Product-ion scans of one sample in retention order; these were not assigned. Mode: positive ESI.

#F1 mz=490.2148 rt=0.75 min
104.964=91
110.071=80
116.066=132
129.064=224
136.042=81
155.801=93
158.050=90
169.063=83
169.096=105
171.074=243
173.054=127
173.126=83
183.141=106
189.086=363
203.102=1000
204.103=218
217.081=308
217.112=126
225.167=84
242.113=100
245.164=91
259.003=80
260.952=90
261.148=102
265.153=82
274.140=102
288.119=122
331.163=78

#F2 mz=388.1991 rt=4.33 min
96.052=128
126.054=117
171.149=195
173.043=128
178.117=147
195.154=126
205.129=1000
207.142=142
222.123=157
223.102=116
225.119=119
226.156=119
230.137=119
264.112=119
271.068=117
272.133=116
274.124=180
276.144=145
305.168=206
316.141=126
320.164=117
325.201=114
360.161=197
361.693=119
368.673=126
369.178=209
378.096=117
385.185=116

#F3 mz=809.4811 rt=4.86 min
148.082=84
225.073=94
235.084=76
239.164=78
240.124=81
245.123=101
294.179=75
305.169=75
338.072=81
344.181=77
358.223=77
360.191=262
444.103=88
455.264=122
473.272=1000
474.277=283
475.286=92
510.334=77
521.174=93
541.167=75
554.306=87
563.309=88
572.340=104
606.383=76
621.867=83
627.999=83
658.791=77
742.369=76

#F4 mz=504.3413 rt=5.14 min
126.089=149
127.085=357
141.112=178
152.013=136
155.080=143
198.096=138
200.079=149
215.136=772
232.961=127
233.186=1000
234.191=180
243.178=136
254.133=143
264.101=145
272.159=388
272.207=149
277.142=134
279.118=129
285.148=136
299.026=132
301.134=129
305.031=138
318.073=143
327.941=167
330.000=154
358.675=154
411.088=147
443.241=127

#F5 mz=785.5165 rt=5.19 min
169.127=90
183.061=90
229.155=130
233.189=301
244.038=91
244.129=748
245.108=127
245.133=230
265.147=106
277.064=98
287.043=88
333.165=94
343.199=153
361.052=88
363.019=93
369.238=94
385.183=96
407.310=94
408.213=99
411.142=94
421.200=88
476.854=88
553.335=1000
553.443=96
554.088=98
554.341=274
555.330=130
657.938=96

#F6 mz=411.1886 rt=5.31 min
95.088=139
97.089=162
100.046=143
100.988=126
116.066=229
123.087=130
131.001=536
133.063=130
138.060=122
149.011=378
153.005=124
154.047=145
156.127=126
164.929=149
175.073=137
190.055=145
191.022=1000
191.117=132
194.122=124
209.034=240
212.056=139
232.989=124
236.055=147
241.084=134
253.137=145
259.044=141
293.965=126
393.045=141

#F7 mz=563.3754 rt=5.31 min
140.075=128
150.085=87
151.032=81
178.958=81
216.046=107
217.129=78
239.027=93
251.082=86
257.160=114
278.893=117
289.980=114
297.006=101
297.146=101
311.089=96
317.138=89
335.218=87
336.099=83
339.988=80
344.202=86
344.235=84
383.702=102
392.005=89
412.978=132
472.229=138
479.031=98
479.218=83
541.035=101
563.377=1000

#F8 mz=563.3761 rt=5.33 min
112.998=69
116.064=87
133.044=95
173.006=77
177.109=94
197.993=108
211.113=80
213.157=83
233.090=77
233.190=72
235.015=77
257.141=81
270.142=70
301.156=77
301.204=69
330.011=75
332.247=80
337.098=81
352.942=87
353.121=97
355.044=88
372.665=90
375.229=77
425.658=83
486.023=72
511.936=95
558.444=83
563.378=1000

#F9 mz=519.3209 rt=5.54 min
105.035=84
127.035=107
137.134=77
164.926=82
165.097=85
169.085=113
190.238=75
219.016=73
233.190=82
234.990=69
258.983=71
260.162=1000
260.220=85
261.167=309
278.030=88
286.891=85
287.993=89
299.079=79
311.057=71
315.741=76
316.268=75
326.147=77
347.143=84
356.927=82
427.033=75
446.315=77
459.208=82
475.305=73

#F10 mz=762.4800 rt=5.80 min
127.089=108
135.000=94
153.002=105
153.064=97
155.082=127
159.089=96
169.015=104
194.144=105
211.139=119
229.153=1000
230.157=427
233.189=573
268.103=100
274.154=143
302.148=231
376.217=168
377.217=133
399.197=127
400.199=113
406.894=122
426.253=105
473.272=111
500.170=94
520.468=111
530.296=782
531.296=187
532.315=143
611.079=115

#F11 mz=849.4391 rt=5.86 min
135.005=96
274.274=85
312.085=93
321.062=83
417.812=77
419.240=746
419.286=93
420.248=86
421.246=104
423.970=88
428.172=92
447.459=88
449.252=77
452.177=96
453.188=1000
453.248=86
454.191=378
455.190=89
513.043=82
530.525=77
538.559=107
541.303=77
610.986=95
675.683=80
683.326=88
703.137=77
735.903=77
785.144=85

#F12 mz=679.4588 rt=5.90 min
110.078=73
116.073=109
127.087=73
159.077=104
171.116=92
186.148=81
243.145=76
256.081=92
285.143=81
293.042=98
328.205=82
341.133=79
347.122=78
347.203=82
386.159=78
419.242=165
421.265=83
434.170=89
437.190=124
451.189=75
453.183=101
503.997=83
515.307=91
561.172=92
573.293=83
623.040=83
642.356=73
679.458=1000

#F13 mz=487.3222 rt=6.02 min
79.056=106
101.060=89
118.064=81
131.002=96
149.006=173
179.101=100
189.089=79
198.156=89
199.108=112
204.022=84
237.027=91
244.949=88
278.060=91
286.931=99
308.070=78
308.284=78
319.067=95
347.181=79
348.000=84
355.025=89
355.187=82
359.161=79
362.439=86
373.002=78
374.197=88
431.254=103
467.261=79
487.324=1000

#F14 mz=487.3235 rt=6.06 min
109.098=46
121.123=64
147.076=49
149.017=41
151.044=48
162.021=46
164.123=47
167.976=61
176.058=55
184.991=55
192.990=44
225.020=43
228.117=45
241.072=46
245.027=47
248.061=60
269.926=52
296.006=49
337.058=50
357.205=59
367.223=52
403.335=45
445.277=83
446.280=43
458.055=55
462.037=62
485.247=42
487.323=1000

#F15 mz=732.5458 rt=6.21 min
115.076=150
117.088=130
119.084=162
130.998=126
175.132=201
183.039=122
185.100=156
226.972=128
233.172=120
235.137=124
245.111=124
251.183=143
335.087=128
353.731=158
385.101=122
408.293=132
426.155=126
437.193=1000
438.203=173
448.175=128
466.548=130
472.748=158
530.553=139
559.958=143
565.858=137
608.189=160
615.013=120
729.275=143

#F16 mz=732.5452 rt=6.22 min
117.090=249
131.002=154
162.049=131
170.017=154
175.129=117
200.136=146
204.923=121
233.191=135
234.177=111
242.052=139
251.183=111
287.049=111
309.222=107
310.224=129
320.179=143
320.192=125
378.188=107
415.102=127
419.280=109
430.248=115
437.192=1000
438.199=307
455.735=115
499.411=141
552.353=127
581.327=113
641.036=117
641.983=113

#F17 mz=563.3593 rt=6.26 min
97.906=54
128.093=53
140.142=50
163.177=53
208.206=45
227.914=48
239.030=46
251.164=46
270.181=85
272.202=91
273.196=61
291.160=50
291.190=47
292.168=364
293.171=271
294.182=1000
295.187=319
296.191=46
296.253=47
310.184=47
315.971=48
321.184=51
330.944=59
398.039=61
421.281=48
442.055=53
478.066=54
505.288=53

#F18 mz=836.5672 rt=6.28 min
292.165=150
293.169=112
294.182=1000
295.185=173
296.190=61
310.174=48
312.190=62
563.363=47
565.375=60
566.370=61

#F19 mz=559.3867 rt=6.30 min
139.115=100
150.054=93
176.073=86
182.783=107
185.078=84
209.027=95
235.133=95
250.968=92
255.816=90
270.182=276
271.181=203
272.199=1000
273.205=277
274.207=93
274.715=98
278.849=89
281.015=89
284.193=90
286.258=95
288.193=861
289.195=223
291.125=93
292.164=93
294.181=168
338.289=87
417.271=90
425.010=87
467.011=100

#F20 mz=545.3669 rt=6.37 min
101.058=139
131.005=102
154.087=111
172.069=86
176.034=93
201.125=88
203.055=97
216.157=92
265.710=86
266.936=115
272.203=455
273.061=99
273.199=120
283.232=104
292.076=118
296.239=95
306.165=92
334.145=113
340.098=111
362.894=108
381.218=90
385.144=130
413.059=86
442.787=97
451.062=134
464.511=97
507.287=102
545.367=1000

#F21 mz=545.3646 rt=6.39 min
122.068=56
123.120=43
131.004=50
146.934=44
149.011=41
175.078=41
187.038=54
188.957=44
211.139=38
222.241=49
260.165=42
271.044=38
300.221=45
337.153=45
342.886=40
349.031=44
384.917=38
387.766=59
399.197=42
417.982=47
424.072=40
441.265=38
478.161=44
498.447=50
503.320=135
509.187=41
541.215=49
545.367=1000

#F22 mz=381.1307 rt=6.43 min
87.055=150
91.057=155
112.150=208
123.135=120
133.079=105
135.033=124
161.094=109
163.065=127
176.908=109
182.029=114
193.090=107
197.105=101
202.107=135
203.138=114
206.976=157
216.883=140
217.155=109
219.175=215
220.172=120
236.951=112
238.889=148
239.051=103
250.953=105
264.128=146
267.060=127
303.270=140
328.831=116
381.128=1000

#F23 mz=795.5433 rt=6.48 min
94.055=84
117.090=128
131.004=127
175.133=101
213.151=92
215.100=80
221.095=93
311.176=80
357.189=84
361.236=75
387.264=75
420.436=102
422.252=78
496.809=81
521.075=80
534.203=75
571.926=75
664.305=78
675.304=93
693.375=84
702.082=95
729.122=75
734.336=81
735.362=112
753.461=80
753.783=72
792.316=89
795.542=1000

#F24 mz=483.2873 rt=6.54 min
108.052=59
118.090=58
149.059=104
157.164=57
167.068=81
205.097=225
240.995=71
251.170=58
255.105=80
279.090=73
297.102=68
301.176=89
302.186=67
317.145=127
335.155=230
335.203=70
336.152=81
339.274=65
344.694=70
353.126=922
354.131=317
355.130=66
356.289=60
409.191=1000
410.192=277
411.195=83
413.179=84
483.287=58

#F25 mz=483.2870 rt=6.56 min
77.920=70
108.052=69
149.059=84
166.090=77
167.068=148
194.157=65
205.099=169
205.129=67
207.071=68
212.090=75
217.158=70
222.113=69
249.227=69
255.854=73
276.157=75
279.092=100
297.098=77
301.177=160
325.179=95
335.158=161
344.200=83
353.126=1000
354.129=141
355.129=144
393.092=65
409.189=913
410.191=253
481.396=87

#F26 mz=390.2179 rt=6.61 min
105.036=92
107.049=95
121.027=106
123.118=96
149.022=180
150.025=88
175.033=92
192.132=150
193.126=109
215.124=109
252.148=98
261.079=117
279.088=288
297.098=306
298.102=126
301.178=494
317.143=144
323.161=103
335.153=156
351.126=122
352.825=93
353.128=1000
353.172=202
354.129=261
355.124=149
357.161=117
373.247=107
375.106=101

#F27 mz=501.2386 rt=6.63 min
87.048=124
95.090=122
132.067=115
179.110=112
189.160=122
205.952=148
248.155=188
251.089=113
269.150=119
306.952=117
314.288=119
317.089=113
317.139=380
317.181=113
318.139=112
322.986=113
335.152=1000
336.157=543
347.188=131
349.121=127
353.122=192
353.164=833
354.167=133
363.264=113
409.191=605
410.192=323
413.177=162
423.285=138

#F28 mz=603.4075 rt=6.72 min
98.979=33
123.960=37
157.124=31
181.949=33
211.001=30
217.120=31
224.146=30
233.086=37
245.033=38
257.144=38
298.072=42
301.135=30
305.219=33
311.170=31
317.167=30
321.179=37
323.123=77
327.342=50
329.178=30
332.178=32
357.224=31
414.980=32
445.103=32
453.145=33
515.246=35
524.599=31
533.368=39
603.408=1000

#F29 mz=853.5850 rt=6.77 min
86.096=92
122.063=112
131.009=101
143.080=72
164.993=92
165.069=74
175.131=77
188.963=80
197.136=94
200.100=87
202.113=80
274.970=74
368.932=94
426.233=82
427.260=139
452.279=99
459.243=109
525.265=80
531.337=97
543.253=92
582.583=77
587.136=80
607.184=97
742.178=84
761.281=85
769.465=75
780.972=84
853.585=1000

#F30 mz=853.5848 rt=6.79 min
175.130=58
188.927=53
205.057=90
220.942=51
257.150=52
341.224=61
349.243=47
352.972=57
408.297=50
427.272=72
449.176=53
450.188=67
480.782=57
487.913=58
529.162=60
550.253=47
591.054=59
593.298=54
625.329=51
665.500=59
684.975=54
685.443=55
693.880=46
697.975=49
706.768=57
831.445=46
851.640=53
853.584=1000

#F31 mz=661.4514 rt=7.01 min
82.945=149
84.082=201
115.077=154
122.072=140
132.083=166
158.107=151
175.046=161
222.745=140
230.164=140
239.036=166
258.191=149
286.181=175
293.232=161
298.100=140
349.273=161
365.130=222
373.106=168
376.239=279
377.255=194
379.267=142
393.246=156
441.031=154
466.243=142
472.030=166
478.174=142
551.334=192
604.304=199
661.445=1000

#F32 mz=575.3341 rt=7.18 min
115.053=60
143.015=57
167.083=77
173.972=62
195.053=60
202.110=77
235.130=61
242.282=60
253.184=60
260.326=71
293.174=74
297.183=57
298.165=68
299.161=1000
300.162=266
301.177=112
315.166=89
317.173=132
323.146=72
332.185=66
333.100=64
333.229=58
346.222=72
366.142=141
369.176=58
447.391=60
496.296=79
519.296=71

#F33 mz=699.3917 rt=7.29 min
79.944=83
129.102=89
130.961=79
133.092=110
191.136=92
211.134=81
233.183=110
241.155=99
299.058=86
315.104=365
316.100=150
343.240=89
344.220=83
358.183=99
367.202=141
389.271=82
407.276=422
408.280=137
448.321=114
503.242=215
504.246=90
510.228=83
533.432=88
553.334=186
554.337=88
596.357=143
671.947=95
699.391=1000

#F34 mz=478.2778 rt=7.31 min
95.088=58
105.031=61
105.058=59
115.034=50
133.092=58
165.107=55
177.083=50
178.084=52
188.136=53
222.111=95
223.112=53
236.975=57
244.116=62
253.143=53
259.099=51
274.976=49
293.169=88
301.045=56
337.058=64
347.211=50
349.236=53
365.109=51
366.156=77
389.153=56
419.239=79
422.211=134
423.220=75
478.274=1000

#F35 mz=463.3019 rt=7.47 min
88.939=109
91.055=115
111.044=107
111.058=107
124.050=115
130.026=117
150.054=126
169.044=107
172.079=113
199.091=123
216.113=119
221.196=138
223.146=119
252.157=115
291.213=128
294.128=249
320.176=121
373.321=109
377.201=183
381.268=111
384.274=173
404.218=111
405.282=113
409.177=132
424.203=150
441.219=117
443.322=119
463.303=1000

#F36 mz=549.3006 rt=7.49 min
86.094=55
93.859=55
104.990=103
115.091=61
121.020=52
137.052=62
142.083=56
149.008=57
171.063=63
194.052=51
215.097=106
222.164=54
225.125=50
227.176=55
233.109=193
234.116=59
242.105=84
247.213=52
286.726=54
288.195=56
306.161=52
338.121=62
379.168=1000
380.171=316
381.163=69
446.269=52
463.273=72
547.305=61

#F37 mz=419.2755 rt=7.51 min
83.010=114
85.029=110
106.069=103
107.087=85
110.028=132
110.977=107
121.101=98
126.051=107
129.978=88
134.085=101
136.078=109
146.094=112
153.012=99
165.051=88
177.101=118
184.089=125
185.083=85
191.100=84
209.999=106
224.079=110
227.154=137
228.096=87
293.138=103
321.240=93
333.169=139
353.794=90
371.232=93
419.275=1000

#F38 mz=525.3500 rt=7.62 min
127.863=49
153.133=54
157.099=54
175.128=56
184.950=111
186.127=85
190.121=49
191.153=51
202.101=63
215.150=99
227.020=60
235.143=48
252.133=56
264.118=56
325.244=54
372.260=59
389.251=73
445.272=53
449.218=107
450.210=71
451.180=53
470.188=49
490.059=53
490.693=55
501.318=56
502.347=52
522.852=51
525.351=1000

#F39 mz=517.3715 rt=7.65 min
86.094=112
97.067=109
175.138=88
187.150=96
223.160=100
242.284=92
244.128=98
248.132=122
256.157=158
274.169=98
312.328=88
313.194=167
331.207=160
333.172=90
349.169=107
363.193=101
371.238=95
375.190=92
389.252=355
404.210=88
405.310=90
421.044=96
447.294=161
448.297=107
452.452=90
505.330=100
506.335=156
517.370=1000

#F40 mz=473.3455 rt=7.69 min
77.036=40
90.105=42
111.079=40
120.045=38
130.996=44
149.091=38
156.060=36
161.094=38
163.030=44
167.044=43
177.088=51
190.176=46
191.147=42
202.116=40
217.047=41
217.120=36
220.127=38
227.092=36
236.162=36
250.783=42
264.209=50
281.182=94
309.136=42
359.098=45
363.186=90
414.286=38
416.334=42
473.346=1000

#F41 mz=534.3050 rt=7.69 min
136.109=173
141.056=165
171.144=180
175.118=156
188.139=244
189.130=247
208.140=173
216.139=395
234.150=417
245.136=193
250.151=161
262.141=277
273.147=173
280.156=296
281.138=168
300.118=188
321.218=185
339.215=163
358.198=355
362.171=227
418.216=627
461.188=158
474.286=548
475.284=225
531.386=610
532.289=242
532.392=610
534.303=1000

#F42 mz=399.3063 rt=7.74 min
80.978=56
119.084=90
128.104=107
130.825=101
161.093=112
165.051=132
166.092=136
171.183=42
181.115=61
196.909=52
199.144=92
214.148=61
218.860=69
270.985=51
287.123=78
298.048=45
309.275=116
325.225=60
331.196=43
341.283=94
343.221=105
359.135=110
359.248=92
373.148=85
397.178=58
399.306=1000

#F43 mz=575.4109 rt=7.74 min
91.931=91
125.935=85
135.003=97
137.113=100
165.059=100
193.103=99
215.141=90
236.103=100
265.130=85
278.156=100
295.989=85
309.156=96
318.123=113
323.094=87
328.229=88
330.827=109
401.195=109
408.224=87
415.247=100
429.122=85
458.267=82
462.259=100
474.174=81
513.331=94
525.664=96
541.844=84
573.353=216
575.413=1000

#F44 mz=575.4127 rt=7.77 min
80.944=73
172.063=75
175.109=87
277.175=81
278.163=73
293.150=75
297.233=140
305.208=81
307.219=74
318.868=117
343.222=77
370.170=86
379.173=109
379.212=109
402.249=85
403.227=75
413.300=86
425.264=74
449.260=74
461.222=105
479.492=82
491.348=85
513.328=98
544.424=79
553.259=79
573.351=134
573.464=91
575.411=1000

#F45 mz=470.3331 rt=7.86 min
112.928=91
115.040=91
122.915=105
123.080=91
138.093=95
149.064=95
151.191=105
164.130=91
165.085=235
167.026=100
181.086=91
181.117=167
189.086=92
217.047=116
220.130=124
223.059=97
223.086=99
244.103=110
260.123=286
260.152=111
279.105=95
305.167=219
306.170=125
443.324=1000
444.327=588
444.654=113
467.258=114
470.332=297

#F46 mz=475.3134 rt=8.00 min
123.045=166
150.093=193
151.121=223
169.054=196
169.913=228
181.126=223
208.162=209
208.188=155
220.094=207
233.748=152
259.172=209
260.178=166
279.135=166
280.951=174
281.186=1000
282.190=666
290.196=163
295.192=155
303.168=443
304.166=158
316.919=158
393.308=318
415.248=171
415.286=261
416.302=201
417.278=155
456.278=160
475.314=245

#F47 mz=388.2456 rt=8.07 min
111.054=194
117.038=171
121.105=310
122.092=168
130.998=187
131.089=168
133.095=174
142.119=293
148.076=165
148.116=203
149.101=161
155.063=161
166.141=177
167.105=403
176.105=510
178.119=197
180.867=177
194.112=181
230.137=219
276.117=1000
277.137=168
324.334=161
328.226=326
341.199=203
360.256=181
383.936=184
385.183=232
388.243=816

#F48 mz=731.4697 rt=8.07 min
129.103=45
175.060=44
364.270=40
377.231=1000
378.234=241
379.237=54
379.280=45
381.259=56
686.432=43
728.418=53

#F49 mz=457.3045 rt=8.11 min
81.069=121
99.046=112
123.113=112
131.084=126
136.077=126
137.094=122
137.125=117
153.096=122
154.109=135
165.086=115
180.111=124
180.937=141
181.046=135
181.120=183
213.077=121
218.155=194
236.167=240
237.165=112
285.077=117
285.154=170
293.171=644
294.179=154
344.873=128
345.180=192
397.274=256
455.290=165
455.386=117
457.306=1000

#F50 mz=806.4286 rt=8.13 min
87.041=191
312.191=347
324.033=150
330.210=176
355.277=162
377.234=179
390.226=150
413.969=150
418.222=171
433.251=159
450.251=173
451.238=159
457.379=202
458.315=156
460.407=171
476.021=173
510.278=173
540.231=156
557.308=185
566.345=150
572.669=171
603.413=153
626.369=171
684.705=168
686.385=185
746.434=500
802.305=182
806.432=1000

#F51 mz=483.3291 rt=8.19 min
89.060=66
125.071=71
133.067=58
136.077=73
147.045=73
163.109=102
190.840=61
196.032=69
202.107=64
205.122=66
208.953=61
211.127=85
225.042=102
236.125=104
237.072=104
237.093=65
239.093=93
249.101=57
267.203=71
295.187=212
295.241=60
297.123=69
330.154=57
421.251=84
425.351=57
480.267=94
481.279=106
483.328=1000

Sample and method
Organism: Pseudomonas aeruginosa
Mass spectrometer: maXis
Preparation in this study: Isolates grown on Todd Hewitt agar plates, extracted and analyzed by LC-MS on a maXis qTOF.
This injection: medium: Todd Hewitt agar; material: clinical isolate from cystic fibrosis patient
Data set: CF Strains Todd Hewitt Agar
